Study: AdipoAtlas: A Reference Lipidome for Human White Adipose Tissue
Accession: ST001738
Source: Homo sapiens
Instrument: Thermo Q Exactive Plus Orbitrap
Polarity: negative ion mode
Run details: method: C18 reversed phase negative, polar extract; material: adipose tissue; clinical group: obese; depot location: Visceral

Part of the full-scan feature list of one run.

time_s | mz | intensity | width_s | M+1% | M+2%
1652 | 774.808 | 1.6e5 | 3 | - | -
1652 | 622.856 | 1.5e5 | 4 | 28 | -
1652 | 712.778 | 1.2e5 | 4 | - | -
1652 | 654.808 | 1.2e5 | 4 | - | -
1652 | 752.814 | 9.1e4 | 3 | - | -
1652 | 430.860 | 8.8e4 | 4 | - | -
1652 | 780.765 | 7.1e4 | 4 | - | -
1652 | 722.795 | 5.9e4 | 3 | - | -
1652 | 334.893 | 5.8e4 | 6 | - | -
1652 | 842.795 | 5.7e4 | 4 | - | -
1652 | 916.739 | 5.3e4 | 2 | - | -
1652 | 978.709 | 5.2e4 | 2 | - | -
1652 | 362.880 | 4.8e4 | 5 | - | -
1652 | 326.905 | 3.8e4 | 5 | - | -
1652 | 188.894 | 3.7e4 | 21 | - | -
1652 | 628.813 | 3.6e4 | 3 | - | -
1652 | 146.901 | 3.6e4 | 5 | - | -
1652 | 634.821 | 3.6e4 | 8 | - | -
1652 | 236.759 | 8.4e5 | 5 | - | -
1652 | 638.834 | 6.3e5 | 4 | 11 | -
1652 | 330.662 | 3.7e5 | 6 | - | -
1652 | 486.881 | 3.3e5 | 5 | 18 | 12
1652 | 446.845 | 2.4e5 | 6 | - | -
1652 | 644.790 | 1.9e5 | 4 | - | -
1652 | 174.952 | 1.6e5 | 5 | - | -
1652 | 328.664 | 1.4e5 | 6 | - | -
1652 | 456.862 | 1.1e5 | 6 | - | -
1652 | 278.907 | 9.6e4 | 5 | - | -
1652 | 336.655 | 8.7e4 | 6 | - | -
1652 | 842.736 | 7.3e4 | 3 | - | -
1652 | 444.881 | 7.1e4 | 6 | - | -
1652 | 362.872 | 6.7e4 | 5 | - | -
1652 | 305.926 | 6.7e4 | 6 | - | -
1652 | 560.816 | 5.8e4 | 3 | - | -
1652 | 910.723 | 5.7e4 | 2 | - | -
1652 | 259.933 | 5.5e4 | 8 | - | -
1652 | 560.827 | 5.4e4 | 3 | - | -
1652 | 486.845 | 5.2e4 | 7 | - | -
1652 | 218.982 | 5.0e4 | 12 | - | -
1652 | 642.826 | 4.9e4 | 3 | - | -
1652 | 582.759 | 4.9e4 | 5 | - | -
1652 | 280.905 | 4.1e4 | 4 | - | -
1652 | 193.913 | 4.1e4 | 11 | - | -
1652 | 294.892 | 3.7e4 | 9 | - | -
1652 | 588.822 | 3.6e4 | 10 | - | -
1653 | 134.866 | 9.7e5 | 9 | - | -
1653 | 700.804 | 4.3e5 | 8 | - | -
1653 | 248.900 | 3.4e5 | 10 | - | -
1653 | 332.660 | 3.2e5 | 6 | - | -
1653 | 172.873 | 2.5e5 | 2 | - | -
1653 | 334.657 | 2.3e5 | 5 | - | -
1653 | 586.820 | 1.3e5 | 7 | - | -
1653 | 774.748 | 1.0e5 | 5 | - | -
1653 | 376.894 | 9.4e4 | 8 | - | -
1653 | 684.827 | 8.7e4 | 5 | - | -
1653 | 836.778 | 8.7e4 | 4 | - | -
1653 | 898.749 | 8.5e4 | 6 | - | -
1653 | 492.838 | 6.5e4 | 7 | - | -
1653 | 292.929 | 6.3e4 | 4 | - | -
1653 | 972.693 | 5.3e4 | 3 | - | -
1653 | 402.916 | 4.1e4 | 5 | - | -
1653 | 712.717 | 4.1e4 | 9 | - | -
1653 | 348.940 | 3.6e4 | 7 | - | -
1653 | 206.834 | 6.0e5 | 3 | - | -
1653 | 418.894 | 3.4e5 | 8 | 13 | 15
1653 | 378.857 | 2.9e5 | 10 | - | -
1653 | 768.791 | 2.0e5 | 5 | - | -
1653 | 294.885 | 1.9e5 | 9 | - | -
1653 | 706.760 | 1.7e5 | 7 | - | -
1653 | 616.839 | 1.4e5 | 6 | - | -
1653 | 296.882 | 7.4e4 | 6 | - | -
1653 | 1034.663 | 5.6e4 | 6 | - | -
1653 | 731.789 | 4.8e4 | 6 | - | -
1653 | 622.796 | 4.6e4 | 5 | - | -
1653 | 814.786 | 4.0e4 | 9 | - | -
1653 | 140.898 | 4.0e4 | 8 | - | -
1654 | 100.904 | 8.9e5 | 15 | - | -
1654 | 178.949 | 5.4e5 | 4 | - | -
1654 | 206.972 | 5.2e5 | 5 | - | -
1654 | 308.907 | 3.3e5 | 9 | - | -
1654 | 576.803 | 3.1e5 | 7 | 12 | -
1654 | 548.816 | 1.2e5 | 10 | - | -
1654 | 506.852 | 9.9e4 | 9 | - | -
1654 | 574.839 | 8.5e4 | 6 | - | -
1654 | 763.777 | 6.1e4 | 6 | - | -
1654 | 904.705 | 6.0e4 | 7 | - | -
1654 | 304.904 | 6.0e4 | 3 | - | -
1654 | 396.863 | 5.4e4 | 12 | - | -
1654 | 146.923 | 5.1e4 | 11 | - | -
1654 | 644.730 | 5.0e4 | 7 | - | -
1654 | 1096.632 | 4.5e4 | 7 | - | -
1654 | 202.798 | 2.6e5 | 9 | - | -
1654 | 298.699 | 2.2e5 | 17 | - | -
1654 | 830.762 | 2.0e5 | 7 | - | -
1654 | 321.904 | 1.2e5 | 10 | - | -
1654 | 210.884 | 1.1e5 | 57 | - | -
1654 | 338.693 | 1.0e5 | 29 | - | -
1654 | 960.719 | 8.0e4 | 7 | - | -
1654 | 204.795 | 5.7e4 | 12 | - | -
1654 | 716.778 | 5.6e4 | 9 | - | -
1654 | 492.830 | 5.1e4 | 7 | - | -
1654 | 324.882 | 4.7e4 | 8 | - | -
1654 | 289.940 | 4.6e4 | 6 | - | -
1654 | 594.812 | 4.3e4 | 12 | - | -
1654 | 177.952 | 4.1e4 | 14 | - | -
1654 | 1028.706 | 4.0e4 | 5 | - | -
1654 | 616.803 | 3.7e4 | 6 | - | -
1654 | 304.923 | 3.6e4 | 4 | - | -
1655 | 508.815 | 3.3e5 | 9 | - | -
1655 | 244.790 | 2.8e5 | 15 | - | -
1655 | 144.893 | 1.4e5 | 48 | - | -
1655 | 300.696 | 1.1e5 | 14 | - | -
1655 | 836.718 | 1.0e5 | 8 | - | -
1655 | 221.024 | 8.8e4 | 16 | - | -
1655 | 388.875 | 5.7e4 | 10 | - | -
1655 | 314.900 | 4.7e4 | 13 | - | -
1655 | 697.796 | 4.5e4 | 6 | - | -
1655 | 174.880 | 4.2e4 | 15 | - | -
1655 | 703.782 | 3.6e4 | 3 | - | -
1655 | 604.810 | 3.5e4 | 9 | - | -
1655 | 632.817 | 7.8e5 | 8 | 13 | -
1655 | 130.881 | 5.4e5 | 3 | - | -
1655 | 638.773 | 2.3e5 | 9 | 14 | -
1655 | 342.689 | 2.1e5 | 21 | - | -
1655 | 548.852 | 1.1e5 | 7 | - | -
1655 | 322.886 | 1.0e5 | 10 | - | -
1655 | 482.826 | 8.0e4 | 12 | - | -
1655 | 246.788 | 7.9e4 | 10 | - | -
1655 | 636.810 | 6.6e4 | 8 | - | -
1655 | 701.807 | 6.6e4 | 5 | - | -
1655 | 648.791 | 5.3e4 | 8 | - | -
1655 | 418.858 | 5.2e4 | 9 | - | -
1655 | 666.810 | 5.0e4 | 6 | - | -
1655 | 550.814 | 4.9e4 | 8 | - | -
1655 | 520.831 | 4.6e4 | 9 | - | -
1655 | 746.797 | 4.6e4 | 8 | - | -
1655 | 243.856 | 4.4e4 | 14 | - | -
1655 | 570.816 | 4.1e4 | 6 | - | -
1656 | 242.793 | 5.0e5 | 13 | - | -
1656 | 240.795 | 4.8e5 | 16 | - | -
1656 | 189.008 | 4.6e5 | 10 | - | -
1656 | 142.896 | 4.5e5 | 62 | - | -
1656 | 310.870 | 4.3e5 | 12 | - | -
1656 | 296.701 | 2.5e5 | 20 | - | -
1656 | 570.786 | 2.4e5 | 7 | - | -
1656 | 180.912 | 2.2e5 | 33 | - | -
1656 | 768.731 | 1.2e5 | 8 | - | -
1656 | 320.886 | 1.1e5 | 10 | - | -
1656 | 518.832 | 9.7e4 | 7 | - | -
1656 | 146.892 | 9.6e4 | 38 | - | -
1656 | 678.773 | 9.2e4 | 8 | - | -
1656 | 966.675 | 6.0e4 | 5 | - | -
1656 | 830.701 | 6.0e4 | 8 | - | -
1656 | 452.844 | 5.8e4 | 7 | - | -
1656 | 514.772 | 5.0e4 | 10 | - | -
1656 | 663.802 | 4.8e4 | 6 | - | -
1656 | 601.801 | 4.3e4 | 5 | - | -
1656 | 766.767 | 4.1e4 | 6 | - | -
1656 | 1090.676 | 3.7e4 | 6 | - | -
1656 | 831.765 | 3.7e4 | 7 | - | -
1656 | 564.829 | 7.3e5 | 8 | 11 | 4
1656 | 153.878 | 2.4e5 | 14 | - | -
1656 | 340.691 | 2.2e5 | 12 | - | -
1656 | 187.839 | 1.4e5 | 12 | - | -
1656 | 130.966 | 1.2e5 | 12 | - | -
1656 | 892.732 | 9.6e4 | 7 | - | -
1656 | 118.966 | 8.5e4 | 12 | - | -
1656 | 568.822 | 7.4e4 | 6 | - | -
1656 | 598.823 | 5.9e4 | 6 | - | -
1656 | 384.814 | 3.7e4 | 13 | - | -
1656 | 504.855 | 3.7e4 | 9 | - | -
1656 | 808.731 | 3.7e4 | 7 | - | -
1656 | 680.772 | 3.7e4 | 9 | - | -
1656 | 450.844 | 3.5e4 | 9 | - | -
1657 | 440.828 | 2.9e5 | 9 | - | -
1657 | 762.774 | 2.8e5 | 7 | - | -
1657 | 694.787 | 2.0e5 | 7 | - | -
1657 | 438.864 | 1.4e5 | 9 | - | -
1657 | 344.686 | 1.1e5 | 9 | - | -
1657 | 1022.689 | 5.8e4 | 4 | - | -
1657 | 802.714 | 5.1e4 | 6 | - | -
1657 | 1028.645 | 4.4e4 | 7 | - | -
1657 | 413.844 | 4.3e4 | 12 | - | -
1657 | 178.949 | 5.8e5 | 5 | 5 | -
1657 | 740.744 | 1.2e5 | 7 | - | -
1657 | 824.745 | 1.1e5 | 7 | 24 | -
1657 | 742.742 | 6.4e4 | 6 | - | -
1657 | 182.946 | 5.9e4 | 10 | - | -
1657 | 424.843 | 5.0e4 | 9 | - | -
1657 | 446.784 | 3.8e4 | 9 | - | -
1658 | 102.902 | 5.5e5 | 18 | - | -
1658 | 226.918 | 2.7e5 | 31 | - | -
1658 | 174.953 | 1.8e5 | 9 | - | -
1658 | 294.703 | 1.5e5 | 13 | - | -
1658 | 672.756 | 1.3e5 | 8 | 21 | 47
1658 | 700.743 | 8.1e4 | 7 | - | -
1658 | 898.689 | 7.3e4 | 7 | - | -
1658 | 123.902 | 5.9e4 | 20 | - | -
1658 | 870.701 | 4.6e4 | 5 | - | -
1658 | 320.848 | 3.9e4 | 15 | - | -
1658 | 542.799 | 3.5e5 | 9 | 10 | 47
1658 | 250.824 | 3.4e5 | 17 | - | -
1658 | 414.839 | 2.6e5 | 12 | 10 | 11
1658 | 174.952 | 2.1e5 | 11 | - | -
1658 | 480.828 | 1.7e5 | 12 | - | -
1658 | 189.838 | 1.0e5 | 14 | - | -
1658 | 312.903 | 7.1e4 | 11 | - | -
1658 | 174.961 | 6.9e4 | 7 | - | -
1658 | 588.796 | 5.5e4 | 9 | - | -
1658 | 304.905 | 5.4e4 | 9 | - | -
1658 | 616.742 | 5.4e4 | 9 | - | -
1658 | 420.796 | 4.3e4 | 12 | - | -
1658 | 530.821 | 3.8e4 | 10 | - | -
1659 | 152.925 | 7.9e5 | 7 | - | -
1659 | 412.841 | 5.8e5 | 11 | - | -
1659 | 210.829 | 3.4e5 | 19 | - | -
1659 | 610.786 | 2.3e5 | 11 | 15 | 51
1659 | 174.960 | 1.5e5 | 11 | - | -
1659 | 197.868 | 1.4e5 | 16 | - | -
1659 | 199.866 | 1.3e5 | 15 | - | -
1659 | 323.884 | 7.6e4 | 9 | - | -
1659 | 368.851 | 7.2e4 | 10 | - | -
1659 | 150.954 | 4.5e4 | 12 | - | -
1659 | 370.849 | 3.6e4 | 8 | - | -
1659 | 112.985 | 5.3e5 | 3 | - | -
1659 | 144.895 | 1.9e5 | 57 | - | -
1659 | 458.838 | 1.8e5 | 8 | - | -
1659 | 249.978 | 1.3e5 | 32 | - | -
1659 | 526.825 | 1.0e5 | 9 | - | -
1659 | 460.835 | 9.5e4 | 10 | - | -
1659 | 418.797 | 8.5e4 | 12 | - | -
1659 | 548.755 | 5.7e4 | 10 | - | -
1659 | 717.754 | 5.5e4 | 5 | - | -
1659 | 306.881 | 3.6e4 | 24 | - | -
1660 | 252.822 | 2.8e5 | 20 | - | -
1660 | 155.876 | 2.2e5 | 15 | - | -
1660 | 168.837 | 1.6e5 | 20 | - | -
1660 | 212.827 | 8.8e4 | 17 | - | -
1660 | 161.884 | 6.9e4 | 50 | - | -
1660 | 462.834 | 6.5e4 | 9 | - | -
1660 | 318.851 | 4.1e4 | 14 | - | -
1661 | 166.839 | 5.3e5 | 20 | - | -
1661 | 328.880 | 4.9e5 | 11 | - | -
1661 | 330.877 | 2.7e5 | 11 | 13 | 72
1661 | 254.819 | 1.4e5 | 18 | - | -
1661 | 655.784 | 1.1e5 | 11 | 63 | 53
1661 | 528.822 | 6.8e4 | 7 | - | -
1661 | 589.794 | 4.5e4 | 11 | - | -
1661 | 400.863 | 4.5e4 | 12 | - | -
1661 | 723.771 | 3.9e4 | 15 | - | -
1661 | 785.741 | 3.8e4 | 9 | - | -
1661 | 238.893 | 3.2e5 | 18 | - | -
1661 | 158.928 | 1.8e5 | 12 | - | -
1661 | 202.798 | 1.7e5 | 32 | - | -
1661 | 157.875 | 6.2e4 | 13 | - | -
1661 | 486.785 | 6.0e4 | 20 | - | -
1661 | 459.836 | 4.7e4 | 11 | - | -
1661 | 566.765 | 3.8e4 | 7 | - | -
1661 | 568.763 | 3.8e4 | 7 | - | -
1661 | 201.864 | 3.5e4 | 15 | - | -
1662 | 206.972 | 7.8e5 | 9 | - | -
1662 | 262.851 | 1.8e5 | 16 | - | -
1662 | 284.881 | 1.7e5 | 18 | - | -
1662 | 438.805 | 9.3e4 | 9 | - | -
1662 | 527.824 | 9.0e4 | 12 | - | -
1662 | 440.803 | 6.4e4 | 10 | - | -
1662 | 398.864 | 5.3e4 | 11 | - | -
1662 | 241.858 | 4.4e4 | 13 | - | -
1662 | 695.724 | 4.3e4 | 6 | - | -
1662 | 132.966 | 3.9e4 | 38 | - | -
1662 | 218.861 | 8.5e5 | 16 | - | -
1662 | 154.933 | 4.5e5 | 13 | - | -
1662 | 198.922 | 3.1e5 | 13 | - | -
1662 | 112.940 | 2.1e5 | 12 | 15 | 67
1662 | 396.868 | 8.9e4 | 8 | - | -
1662 | 352.869 | 8.3e4 | 23 | - | -
1662 | 633.753 | 8.0e4 | 11 | - | -
1662 | 222.899 | 6.8e4 | 10 | - | -
1662 | 352.847 | 6.5e4 | 8 | - | -
1662 | 354.844 | 5.7e4 | 7 | - | -
1662 | 264.849 | 5.3e4 | 10 | - | -
1662 | 595.811 | 5.0e4 | 18 | - | -
1662 | 356.842 | 3.7e4 | 9 | - | -
1663 | 216.863 | 9.0e5 | 16 | - | -
1663 | 110.943 | 3.6e5 | 13 | - | -
1663 | 132.879 | 3.1e5 | 14 | - | -
1663 | 156.929 | 2.5e5 | 12 | 18 | -
1663 | 166.840 | 2.4e5 | 13 | - | -
1663 | 260.852 | 2.2e5 | 15 | - | -
1663 | 525.826 | 1.7e5 | 16 | - | -
1663 | 240.892 | 1.3e5 | 19 | - | -
1663 | 288.840 | 1.2e5 | 24 | - | -
1663 | 436.807 | 9.7e4 | 10 | - | -
1663 | 587.796 | 9.6e4 | 10 | - | -
1663 | 191.861 | 8.0e4 | 15 | - | -
1663 | 105.936 | 5.8e4 | 26 | - | -
1663 | 326.849 | 5.7e4 | 7 | - | -
1663 | 463.795 | 5.4e4 | 13 | - | -
1663 | 763.711 | 4.8e4 | 5 | - | -
1663 | 376.834 | 4.3e4 | 10 | - | -
1663 | 282.883 | 4.3e5 | 17 | - | -
1663 | 327.881 | 4.2e5 | 17 | - | -
1663 | 125.926 | 2.2e5 | 35 | - | -
1663 | 200.919 | 1.7e5 | 15 | 17 | 66
1663 | 551.790 | 8.4e4 | 10 | 35 | 75
1663 | 126.867 | 7.9e4 | 13 | - | -
1663 | 284.890 | 4.6e4 | 9 | - | -
1663 | 697.722 | 4.3e4 | 9 | - | -
1664 | 329.879 | 1.7e5 | 19 | - | -
1664 | 227.819 | 4.4e4 | 24 | - | -
1664 | 266.910 | 4.4e4 | 13 | - | -
1664 | 154.923 | 5.4e5 | 31 | - | -
1664 | 220.859 | 2.0e5 | 16 | - | -
1664 | 397.866 | 1.3e5 | 23 | - | -
1664 | 503.795 | 1.3e5 | 17 | - | -
1664 | 457.839 | 1.1e5 | 13 | - | -
1664 | 127.924 | 1.1e5 | 30 | - | -
1664 | 189.863 | 8.2e4 | 14 | - | -
1664 | 452.811 | 8.2e4 | 13 | - | -
1664 | 548.793 | 7.2e4 | 16 | - | -
1664 | 565.766 | 6.9e4 | 8 | - | -
1664 | 330.838 | 5.0e4 | 19 | - | -
1664 | 374.837 | 4.7e4 | 12 | - | -
1664 | 567.764 | 4.5e4 | 10 | - | -
1664 | 507.791 | 3.8e4 | 8 | - | -
1664 | 325.850 | 3.8e4 | 6 | - | -
1664 | 283.891 | 3.7e4 | 14 | - | -
1665 | 395.868 | 2.7e5 | 25 | - | -
1665 | 350.870 | 1.6e5 | 31 | - | -
1665 | 505.793 | 1.2e5 | 16 | - | -
1665 | 549.793 | 9.8e4 | 9 | - | -
1665 | 437.806 | 9.5e4 | 11 | - | -
1665 | 635.751 | 6.3e4 | 9 | - | -
1665 | 356.827 | 6.2e4 | 36 | - | -
1665 | 328.840 | 5.0e4 | 27 | - | -
1665 | 324.852 | 4.6e4 | 10 | - | -
1665 | 375.836 | 4.5e4 | 23 | - | -
1665 | 146.876 | 3.6e4 | 15 | - | -
1665 | 593.813 | 1.0e5 | 23 | - | -
1665 | 290.838 | 5.8e4 | 15 | - | -
1665 | 109.939 | 5.4e4 | 23 | - | -
1665 | 443.762 | 3.7e4 | 9 | - | -
1666 | 197.923 | 1.7e5 | 29 | - | -
1666 | 333.837 | 1.1e5 | 20 | - | -
1666 | 435.808 | 9.9e4 | 11 | - | -
1666 | 178.921 | 9.7e4 | 43 | - | -
1666 | 130.967 | 8.2e4 | 32 | - | -
1666 | 454.809 | 6.6e4 | 12 | - | -
1666 | 335.836 | 5.6e4 | 21 | - | -
1666 | 531.782 | 4.6e4 | 20 | - | -
1666 | 144.878 | 4.4e4 | 18 | - | -
1667 | 212.882 | 4.1e4 | 51 | - | -
1667 | 278.880 | 3.9e4 | 31 | - | -
1667 | 225.822 | 1.2e5 | 27 | - | -
1667 | 550.791 | 7.0e4 | 13 | - | -
1667 | 323.852 | 4.3e4 | 10 | - | -
1668 | 100.905 | 8.1e5 | 28 | - | -
1668 | 199.921 | 8.4e4 | 25 | - | -
1668 | 571.783 | 4.4e4 | 22 | - | -
1668 | 403.823 | 3.6e4 | 24 | - | -
1668 | 373.837 | 4.1e4 | 26 | - | -
1668 | 573.781 | 4.0e4 | 22 | - | -
1669 | 159.887 | 2.7e5 | 59 | - | -
1669 | 153.933 | 1.9e5 | 30 | - | -
1669 | 176.923 | 1.8e5 | 44 | - | -
1669 | 223.824 | 1.3e5 | 26 | - | -
1669 | 401.824 | 6.6e4 | 29 | - | -
1669 | 169.915 | 5.7e4 | 22 | - | -
1669 | 190.866 | 4.2e4 | 13 | - | -
1669 | 392.839 | 3.5e4 | 18 | - | -
1669 | 159.889 | 1.1e5 | 32 | - | -
1669 | 266.809 | 4.3e4 | 22 | - | -
1669 | 162.895 | 3.7e4 | 28 | - | -
1670 | 174.952 | 6.0e4 | 7 | - | -
1670 | 188.868 | 5.6e4 | 12 | - | -
1670 | 257.785 | 5.3e4 | 31 | - | -
1670 | 222.911 | 5.0e4 | 53 | - | -
1670 | 155.931 | 9.4e4 | 25 | - | -
1670 | 465.853 | 5.7e4 | 41 | - | -
1670 | 272.854 | 4.1e4 | 24 | - | -
1671 | 130.881 | 7.7e5 | 7 | - | -
1671 | 161.885 | 1.1e5 | 53 | - | -
1671 | 186.905 | 3.9e4 | 26 | - | -
1671 | 469.812 | 4.6e4 | 29 | - | -
1671 | 163.882 | 4.1e4 | 46 | - | -
1672 | 261.780 | 3.7e4 | 23 | - | -
1673 | 203.879 | 1.4e5 | 29 | - | -
1673 | 160.897 | 7.1e4 | 28 | - | -
1673 | 205.877 | 6.8e4 | 19 | - | -
1675 | 182.879 | 4.1e4 | 30 | - | -
1676 | 161.888 | 4.8e4 | 31 | - | -
1677 | 463.855 | 1.2e5 | 47 | - | -
1678 | 100.905 | 7.0e5 | 4 | - | -
1678 | 259.783 | 5.1e4 | 38 | - | -
1678 | 424.814 | 3.9e4 | 40 | - | -
1679 | 441.825 | 4.0e4 | 37 | - | -
1679 | 265.910 | 4.8e4 | 45 | - | -
1679 | 174.953 | 3.7e4 | 8 | - | -
1681 | 220.913 | 9.7e4 | 49 | - | -
1681 | 271.867 | 4.3e4 | 31 | - | -
